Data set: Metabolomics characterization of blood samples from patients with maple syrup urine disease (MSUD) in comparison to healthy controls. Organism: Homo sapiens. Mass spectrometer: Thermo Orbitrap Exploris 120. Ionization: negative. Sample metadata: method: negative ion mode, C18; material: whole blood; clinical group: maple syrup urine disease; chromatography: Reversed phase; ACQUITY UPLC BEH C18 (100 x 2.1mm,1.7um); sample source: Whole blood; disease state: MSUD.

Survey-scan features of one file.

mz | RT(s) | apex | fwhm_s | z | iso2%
500.773 | 220 | 6.0e4 | 2 | - | -
478.791 | 220 | 5.7e4 | 2 | - | -
78.919 | 221 | 7.2e5 | 1 | - | -
482.255 | 221 | 4.2e5 | 4 | 2 | -
117.019 | 221 | 1.6e5 | 5 | - | -
194.927 | 221 | 1.4e5 | 2 | - | -
196.885 | 221 | 8.7e4 | 3 | - | -
178.963 | 221 | 5.8e4 | 3 | - | -
456.239 | 221 | 5.7e4 | 3 | - | -
216.919 | 221 | 5.7e4 | 4 | - | -
481.247 | 221 | 5.6e4 | 3 | 2 | -
216.909 | 221 | 2.8e5 | 2 | - | -
380.257 | 221 | 2.2e5 | 5 | 1 | -
282.948 | 221 | 1.3e5 | 4 | - | -
263.017 | 221 | 1.1e5 | 4 | - | -
336.859 | 221 | 7.0e4 | 2 | - | -
208.046 | 221 | 6.1e4 | 6 | - | -
98.956 | 221 | 5.3e4 | 2 | - | -
589.285 | 221 | 5.3e4 | 3 | - | -
172.031 | 221 | 4.9e4 | 4 | - | -
376.226 | 221 | 4.8e4 | 4 | - | -
217.018 | 221 | 1.4e5 | 4 | - | -
187.044 | 221 | 1.2e5 | 5 | - | -
246.062 | 221 | 7.0e4 | 6 | - | -
147.030 | 221 | 6.9e4 | 4 | - | -
261.025 | 221 | 6.1e4 | 4 | - | -
470.255 | 221 | 5.4e4 | 5 | 2 | -
243.087 | 221 | 4.8e4 | 2 | - | -
247.059 | 221 | 4.6e4 | 6 | - | -
219.010 | 221 | 4.9e5 | 4 | - | -
218.014 | 221 | 4.5e5 | 4 | - | -
188.040 | 221 | 3.1e5 | 5 | 1 | -
189.036 | 221 | 3.0e5 | 5 | - | -
173.028 | 221 | 2.8e5 | 5 | - | -
262.021 | 221 | 1.4e5 | 4 | - | -
232.030 | 221 | 1.1e5 | 4 | - | -
233.026 | 221 | 1.1e5 | 5 | - | -
181.938 | 221 | 9.2e4 | 4 | - | -
207.047 | 221 | 8.2e4 | 5 | - | -
298.922 | 221 | 5.7e4 | 4 | - | -
522.238 | 221 | 5.2e4 | 4 | 2 | -
158.925 | 221 | 4.4e4 | 3 | - | -
290.016 | 222 | 7.0e4 | 4 | - | -
133.014 | 222 | 6.2e4 | 5 | - | -
103.004 | 222 | 1.0e5 | 6 | - | -
318.858 | 222 | 8.1e4 | 3 | - | -
114.984 | 222 | 4.9e4 | 6 | - | -
291.012 | 222 | 4.9e4 | 4 | - | -
201.006 | 222 | 1.4e5 | 5 | - | -
245.013 | 222 | 7.4e4 | 4 | - | -
246.009 | 223 | 1.7e5 | 5 | - | -
247.005 | 223 | 1.7e5 | 5 | - | -
177.002 | 223 | 8.8e4 | 5 | - | -
202.002 | 223 | 5.8e5 | 3 | 1 | 15
217.014 | 223 | 1.5e5 | 6 | - | -
260.025 | 223 | 4.6e4 | 5 | - | -
113.022 | 223 | 5.3e4 | 13 | - | -
88.988 | 223 | 4.7e5 | 7 | - | -
216.018 | 223 | 1.2e5 | 6 | - | -
78.919 | 224 | 6.9e5 | 10 | - | -
305.023 | 224 | 9.3e4 | 13 | - | -
114.936 | 224 | 6.5e4 | 6 | - | -
263.013 | 224 | 5.6e4 | 11 | - | -
200.859 | 225 | 2.5e5 | 31 | - | -
131.014 | 225 | 2.3e5 | 12 | - | -
130.017 | 225 | 1.7e5 | 12 | - | -
232.013 | 225 | 8.1e4 | 6 | - | -
246.981 | 225 | 6.7e4 | 14 | - | -
144.033 | 225 | 7.5e4 | 5 | - | -
215.922 | 225 | 6.3e4 | 11 | - | -
218.993 | 225 | 4.2e5 | 8 | - | -
217.997 | 225 | 3.0e5 | 9 | - | -
163.040 | 225 | 2.2e5 | 7 | - | -
201.859 | 225 | 5.6e4 | 32 | - | -
105.017 | 226 | 5.9e5 | 1 | - | -
162.044 | 226 | 1.6e5 | 7 | - | -
345.016 | 226 | 5.6e4 | 12 | - | -
233.009 | 226 | 1.1e5 | 6 | - | -
223.020 | 226 | 9.0e4 | 17 | - | -
96.970 | 226 | 7.9e4 | 10 | - | -
217.000 | 226 | 7.3e4 | 6 | - | -
116.929 | 226 | 4.7e5 | 6 | - | -
387.026 | 226 | 6.4e4 | 11 | - | -
105.017 | 226 | 4.6e5 | 3 | - | -
143.991 | 227 | 1.1e5 | 15 | - | -
230.869 | 227 | 9.3e4 | 15 | - | -
149.024 | 227 | 1.5e5 | 9 | - | -
148.028 | 227 | 1.2e5 | 8 | - | -
99.006 | 228 | 6.9e4 | 21 | - | -
100.934 | 228 | 6.7e5 | 3 | - | -
116.929 | 229 | 6.2e5 | 3 | - | -
204.942 | 230 | 3.9e5 | 14 | - | -
80.917 | 231 | 7.0e5 | 3 | - | -
78.919 | 231 | 6.5e5 | 2 | - | -
159.939 | 231 | 3.7e5 | 2 | - | -
203.901 | 231 | 5.2e4 | 18 | - | -
206.900 | 232 | 8.2e4 | 12 | - | -
80.917 | 232 | 7.3e5 | 1 | - | -
164.896 | 232 | 8.2e4 | 6 | - | -
204.900 | 232 | 5.7e4 | 19 | - | -
